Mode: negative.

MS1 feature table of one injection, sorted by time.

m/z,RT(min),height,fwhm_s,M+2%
218.817,16.51,2.1e1,10,-
184.858,16.53,2.8e1,27,-
234.810,16.53,2.8e1,7,-
790.202,16.53,1.0e1,8,-
299.767,16.53,9.1e0,9,-
362.697,16.53,7.1e0,9,-
160.886,16.55,1.9e1,8,-
158.891,16.55,1.3e1,22,-
201.854,16.56,3.6e1,11,-
132.919,16.56,1.9e1,28,-
806.588,16.56,1.4e1,11,-
144.880,16.60,2.1e1,20,-
286.989,16.60,7.1e0,10,-
486.270,16.61,1.2e1,4,-
483.623,16.61,8.1e0,13,-
695.527,16.61,7.1e0,11,-
383.693,16.63,3.1e1,27,-
219.979,16.63,2.5e1,6,-
715.167,16.63,1.8e1,6,-
169.871,16.63,1.8e1,7,-
142.877,16.63,1.2e1,13,-
806.175,16.63,6.1e0,12,-
299.250,16.65,9.1e0,15,-
218.822,16.67,1.7e1,11,-
278.976,16.68,3.4e1,26,-
201.851,16.68,2.9e1,36,-
228.841,16.68,1.0e1,4,-
325.180,16.70,2.9e1,7,-
219.976,16.70,2.1e1,12,-
258.975,16.70,1.8e1,26,-
639.441,16.70,1.0e1,8,-
178.835,16.72,2.8e1,15,-
637.130,16.72,2.0e1,12,-
144.917,16.72,1.7e1,24,-
236.811,16.72,1.3e1,9,-
146.892,16.72,7.1e0,6,-
478.989,16.73,8.8e0,8,-
593.136,16.73,8.1e0,18,-
947.198,16.73,7.1e0,8,-
645.497,16.75,9.9e0,7,-
344.879,16.75,6.0e0,8,-
132.990,16.77,6.1e0,9,-
397.214,16.78,3.6e1,38,-
159.886,16.78,1.8e1,8,-
198.860,16.78,1.6e1,11,-
1002.236,16.78,9.1e0,15,-
668.500,16.78,7.1e0,6,-
169.876,16.82,1.9e1,8,-
381.695,16.82,6.3e0,5,-
716.173,16.82,5.1e0,9,-
397.218,16.84,3.2e1,10,-
160.888,16.84,1.8e1,8,-
383.696,16.84,1.7e1,18,-
1003.248,16.84,1.1e1,7,-
179.005,16.84,9.4e0,10,-
180.833,16.84,7.6e0,7,-
693.518,16.85,1.7e1,7,-
228.847,16.85,9.1e0,10,-
763.562,16.85,9.1e0,10,-
714.158,16.87,2.9e1,11,-
184.856,16.89,2.9e1,26,-
144.878,16.89,1.8e1,28,-
667.495,16.89,1.4e1,14,-
130.986,16.89,1.0e1,17,-
196.998,16.89,7.1e0,7,-
789.194,16.90,1.9e1,27,-
425.098,16.90,1.7e1,6,-
169.868,16.90,1.5e1,7,-
126.904,16.92,1.0e1,16,-
397.209,16.95,2.9e1,11,-
806.600,16.95,2.1e1,10,-
159.885,16.95,1.5e1,10,-
947.192,16.95,1.4e1,7,-
355.269,16.95,6.0e0,4,-
790.192,16.97,1.2e1,6,-
164.888,16.99,1.3e1,17,-
695.503,16.99,1.1e1,8,-
160.888,17.01,1.7e1,8,-
763.550,17.01,1.5e1,11,-
681.493,17.01,1.2e1,5,-
167.871,17.02,1.5e1,11,-
723.566,17.02,7.1e0,11,-
692.513,17.04,1.6e1,9,-
130.983,17.04,1.1e1,6,-
185.858,17.04,9.1e0,9,-
169.871,17.06,2.4e1,32,-
144.917,17.06,1.9e1,34,-
653.462,17.06,1.7e1,7,-
180.835,17.06,1.6e1,6,-
102.931,17.06,1.4e1,15,-
196.996,17.06,9.1e0,8,-
236.807,17.06,9.1e0,6,-
805.601,17.07,2.9e1,23,-
1001.221,17.07,1.7e1,8,-
135.900,17.07,1.4e1,10,-
198.860,17.07,1.3e1,15,-
222.833,17.07,1.1e1,8,-
568.949,17.07,1.1e1,7,-
169.978,17.09,2.3e1,21,-
156.891,17.09,1.5e1,13,-
